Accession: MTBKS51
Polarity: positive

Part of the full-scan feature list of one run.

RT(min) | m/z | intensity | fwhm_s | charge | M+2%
16.75 | 504.439 | 8.2e1 | 5 | - | -
16.75 | 541.443 | 7.3e1 | 4 | - | -
16.75 | 662.655 | 7.1e1 | 10 | - | -
16.75 | 728.596 | 6.2e1 | 3 | - | -
16.75 | 407.334 | 5.8e1 | 3 | - | -
16.75 | 460.376 | 5.4e1 | 4 | - | -
16.75 | 832.241 | 5.4e1 | 5 | - | -
16.75 | 609.514 | 5.3e1 | 7 | - | -
16.75 | 617.588 | 5.2e1 | 4 | - | -
16.75 | 726.635 | 5.1e1 | 6 | - | -
16.75 | 591.381 | 4.0e1 | 6 | - | -
16.75 | 359.243 | 3.7e1 | 8 | - | -
16.75 | 541.550 | 3.6e1 | 3 | - | -
16.76 | 273.168 | 9.1e1 | 40 | - | -
16.76 | 568.578 | 9.1e1 | 8 | - | -
16.76 | 610.627 | 7.8e1 | 4 | - | -
16.76 | 660.640 | 7.3e1 | 10 | - | -
16.76 | 411.360 | 7.1e1 | 5 | - | -
16.76 | 924.286 | 5.8e1 | 6 | 1 | 100
16.76 | 313.240 | 5.7e1 | 6 | - | -
16.76 | 688.667 | 5.1e1 | 5 | - | -
16.76 | 649.474 | 4.9e1 | 7 | - | -
16.76 | 215.128 | 4.3e1 | 11 | - | -
16.76 | 654.212 | 3.5e1 | 8 | - | -
16.77 | 577.539 | 1.1e2 | 8 | - | -
16.77 | 523.496 | 1.1e2 | 6 | - | -
16.77 | 527.439 | 1.0e2 | 9 | - | -
16.77 | 515.424 | 8.4e1 | 10 | - | -
16.77 | 354.287 | 6.1e1 | 6 | - | -
16.77 | 448.389 | 6.0e1 | 6 | - | -
16.77 | 596.503 | 5.7e1 | 6 | - | -
16.78 | 531.429 | 1.2e2 | 5 | - | -
16.78 | 542.439 | 1.2e2 | 18 | - | -
16.78 | 608.612 | 1.1e2 | 3 | - | -
16.78 | 567.465 | 6.6e1 | 3 | - | -
16.78 | 678.678 | 6.4e1 | 4 | - | -
16.78 | 658.633 | 5.6e1 | 4 | - | -
16.79 | 684.580 | 9.0e1 | 3 | - | -
16.79 | 450.403 | 7.9e1 | 4 | - | -
16.79 | 526.534 | 6.8e1 | 15 | - | -
16.79 | 476.412 | 6.5e1 | 11 | - | -
16.79 | 699.589 | 6.4e1 | 5 | - | -
16.79 | 516.431 | 6.3e1 | 6 | - | -
16.79 | 676.668 | 5.8e1 | 4 | - | -
16.79 | 627.197 | 5.2e1 | 6 | - | -
16.79 | 369.316 | 4.2e1 | 7 | - | -
16.79 | 804.568 | 4.1e1 | 5 | - | -
16.79 | 645.615 | 4.1e1 | 9 | - | -
16.79 | 631.114 | 3.6e1 | 4 | - | -
16.79 | 602.560 | 1.0e2 | 21 | - | -
16.79 | 518.455 | 9.2e1 | 9 | - | -
16.79 | 488.410 | 6.6e1 | 4 | - | -
16.80 | 540.443 | 8.2e1 | 6 | - | -
16.80 | 698.593 | 7.5e1 | 6 | - | -
16.80 | 600.547 | 7.1e1 | 4 | - | -
16.80 | 217.107 | 6.8e1 | 8 | - | -
16.80 | 651.636 | 6.1e1 | 5 | - | -
16.80 | 474.397 | 5.7e1 | 5 | - | -
16.80 | 502.431 | 5.6e1 | 7 | - | -
16.80 | 615.179 | 5.1e1 | 4 | - | -
16.80 | 470.468 | 4.3e1 | 4 | - | -
16.80 | 772.602 | 4.2e1 | 2 | - | -
16.81 | 543.446 | 1.0e2 | 15 | - | -
16.81 | 627.526 | 7.8e1 | 8 | - | -
16.81 | 625.535 | 7.6e1 | 6 | - | -
16.81 | 429.317 | 7.6e1 | 13 | - | -
16.81 | 553.548 | 7.1e1 | 7 | - | -
16.81 | 791.586 | 3.1e1 | 4 | - | -
16.82 | 522.494 | 1.2e2 | 10 | - | -
16.82 | 634.624 | 1.1e2 | 4 | 1 | -
16.82 | 674.514 | 5.1e1 | 4 | - | -
16.82 | 702.685 | 5.0e1 | 6 | - | -
16.82 | 677.528 | 4.6e1 | 4 | - | -
16.82 | 182.191 | 3.8e1 | 24 | - | -
16.82 | 666.691 | 3.6e1 | 4 | - | -
16.83 | 565.543 | 1.0e2 | 4 | - | -
16.83 | 670.589 | 8.3e1 | 3 | - | -
16.83 | 415.299 | 8.2e1 | 5 | - | -
16.83 | 643.544 | 7.8e1 | 6 | - | -
16.83 | 619.594 | 6.9e1 | 4 | - | -
16.83 | 669.558 | 6.7e1 | 5 | - | -
16.83 | 368.307 | 6.0e1 | 9 | - | -
16.83 | 484.494 | 4.5e1 | 6 | - | -
16.83 | 694.574 | 4.1e1 | 5 | - | -
16.83 | 444.342 | 3.6e1 | 4 | - | -
16.84 | 461.379 | 9.4e1 | 4 | - | -
16.84 | 505.444 | 9.0e1 | 7 | - | -
16.84 | 367.310 | 6.5e1 | 19 | - | -
16.84 | 486.388 | 5.9e1 | 3 | - | -
16.84 | 402.296 | 5.8e1 | 11 | - | -
16.84 | 385.293 | 4.7e1 | 3 | - | -
16.84 | 336.290 | 4.0e1 | 3 | - | -
16.84 | 506.462 | 9.6e1 | 15 | - | -
16.84 | 834.250 | 4.9e1 | 15 | - | -
16.84 | 511.396 | 4.7e1 | 4 | - | -
16.84 | 412.389 | 4.6e1 | 5 | - | -
16.84 | 420.364 | 3.5e1 | 3 | - | -
16.84 | 730.703 | 3.3e1 | 4 | - | -
16.85 | 560.500 | 1.2e2 | 8 | - | -
16.85 | 563.509 | 1.1e2 | 4 | - | -
16.85 | 558.479 | 9.7e1 | 18 | - | -
16.85 | 499.403 | 9.3e1 | 13 | - | -
16.85 | 475.396 | 8.4e1 | 7 | - | -
16.85 | 467.418 | 8.3e1 | 5 | - | -
16.85 | 547.496 | 7.1e1 | 4 | - | -
16.85 | 516.440 | 6.9e1 | 6 | - | -
16.85 | 655.544 | 6.3e1 | 5 | - | -
16.85 | 697.582 | 5.6e1 | 7 | - | -
16.85 | 729.595 | 5.4e1 | 6 | - | -
16.85 | 758.601 | 3.9e1 | 6 | - | -
16.85 | 834.641 | 3.7e1 | 4 | - | -
16.85 | 555.574 | 3.5e1 | 4 | - | -
16.86 | 615.507 | 1.2e2 | 9 | - | -
16.86 | 535.480 | 1.0e2 | 5 | - | -
16.86 | 519.458 | 9.4e1 | 10 | - | -
16.86 | 436.379 | 8.6e1 | 9 | - | -
16.86 | 555.455 | 7.7e1 | 8 | - | -
16.86 | 631.512 | 7.3e1 | 6 | - | -
16.86 | 381.318 | 6.4e1 | 5 | - | -
16.86 | 403.307 | 6.3e1 | 8 | - | -
16.86 | 790.603 | 5.7e1 | 6 | - | -
16.86 | 354.288 | 5.6e1 | 4 | - | -
16.86 | 772.617 | 3.9e1 | 6 | - | -
16.86 | 458.368 | 3.4e1 | 5 | - | -
16.86 | 416.305 | 3.4e1 | 4 | - | -
16.86 | 363.301 | 3.3e1 | 6 | - | -
16.87 | 512.415 | 1.2e2 | 27 | - | -
16.87 | 447.358 | 1.0e2 | 6 | - | -
16.87 | 366.324 | 9.6e1 | 10 | - | -
16.87 | 575.430 | 7.3e1 | 6 | - | -
16.87 | 699.597 | 6.7e1 | 6 | - | -
16.87 | 712.621 | 6.7e1 | 5 | - | -
16.87 | 705.533 | 5.8e1 | 3 | - | -
16.87 | 790.616 | 5.7e1 | 5 | - | -
16.87 | 486.394 | 5.3e1 | 4 | - | -
16.87 | 425.215 | 3.5e1 | 9 | - | -
16.88 | 503.425 | 1.1e2 | 7 | - | -
16.88 | 648.624 | 1.0e2 | 11 | - | -
16.88 | 646.612 | 1.0e2 | 4 | - | -
16.88 | 577.539 | 1.0e2 | 4 | - | -
16.88 | 523.495 | 8.1e1 | 4 | - | -
16.88 | 453.403 | 6.9e1 | 4 | - | -
16.88 | 511.492 | 6.5e1 | 6 | - | -
16.88 | 525.410 | 6.2e1 | 3 | - | -
16.88 | 660.501 | 6.0e1 | 15 | - | -
16.88 | 195.126 | 3.7e1 | 6 | - | -
16.88 | 718.542 | 3.3e1 | 5 | - | -
16.89 | 659.531 | 1.2e2 | 7 | - | -
16.89 | 568.486 | 1.2e2 | 5 | - | -
16.89 | 532.477 | 9.2e1 | 9 | - | -
16.89 | 493.447 | 9.0e1 | 10 | - | -
16.89 | 533.472 | 8.1e1 | 4 | - | -
16.89 | 380.322 | 7.9e1 | 6 | - | -
16.89 | 495.466 | 7.8e1 | 4 | - | -
16.89 | 502.420 | 6.3e1 | 6 | - | -
16.89 | 683.551 | 5.8e1 | 7 | - | -
16.90 | 616.486 | 1.1e2 | 4 | - | -
16.90 | 613.513 | 9.8e1 | 5 | - | -
16.90 | 473.368 | 9.4e1 | 3 | - | -
16.90 | 701.575 | 9.3e1 | 16 | - | -
16.90 | 415.305 | 8.9e1 | 2 | - | -
16.90 | 728.607 | 8.4e1 | 9 | - | -
16.90 | 644.602 | 8.1e1 | 8 | - | -
16.90 | 676.650 | 8.1e1 | 5 | - | -
16.90 | 102.090 | 6.8e1 | 5 | - | -
16.90 | 457.348 | 5.5e1 | 6 | - | -
16.90 | 349.289 | 5.1e1 | 5 | - | -
16.90 | 382.332 | 4.8e1 | 20 | - | -
16.90 | 383.332 | 4.5e1 | 21 | - | -
16.90 | 322.290 | 4.4e1 | 5 | - | -
16.90 | 709.607 | 4.3e1 | 3 | - | -
16.90 | 412.383 | 4.3e1 | 3 | - | -
16.90 | 570.596 | 3.6e1 | 4 | - | -
16.90 | 636.627 | 1.1e2 | 6 | - | -
16.90 | 584.497 | 9.8e1 | 9 | - | -
16.90 | 355.288 | 5.0e1 | 9 | - | -
16.91 | 480.431 | 1.1e2 | 6 | - | -
16.91 | 493.438 | 9.5e1 | 8 | - | -
16.91 | 850.257 | 9.4e1 | 5 | - | -
16.91 | 546.484 | 9.3e1 | 5 | - | -
16.91 | 530.446 | 8.2e1 | 6 | - | -
16.91 | 852.264 | 8.1e1 | 5 | - | -
16.91 | 380.329 | 8.0e1 | 6 | - | -
16.91 | 467.351 | 4.7e1 | 4 | - | -
16.91 | 652.673 | 4.7e1 | 5 | - | -
16.91 | 425.223 | 4.5e1 | 3 | - | -
16.91 | 635.436 | 3.7e1 | 7 | - | -
16.91 | 835.247 | 3.2e1 | 7 | - | -
16.92 | 618.593 | 1.1e2 | 7 | - | -
16.92 | 491.420 | 1.1e2 | 6 | - | -
16.92 | 579.550 | 9.8e1 | 4 | - | -
16.92 | 560.513 | 9.7e1 | 3 | - | -
16.92 | 616.575 | 9.3e1 | 9 | - | -
16.92 | 851.248 | 8.4e1 | 4 | - | -
16.92 | 698.606 | 8.3e1 | 9 | - | -
16.92 | 684.581 | 8.3e1 | 3 | - | -
16.92 | 671.558 | 6.4e1 | 4 | - | -
16.92 | 367.305 | 5.8e1 | 4 | - | -
16.92 | 654.576 | 5.8e1 | 4 | - | -
16.93 | 527.428 | 1.2e2 | 5 | - | -
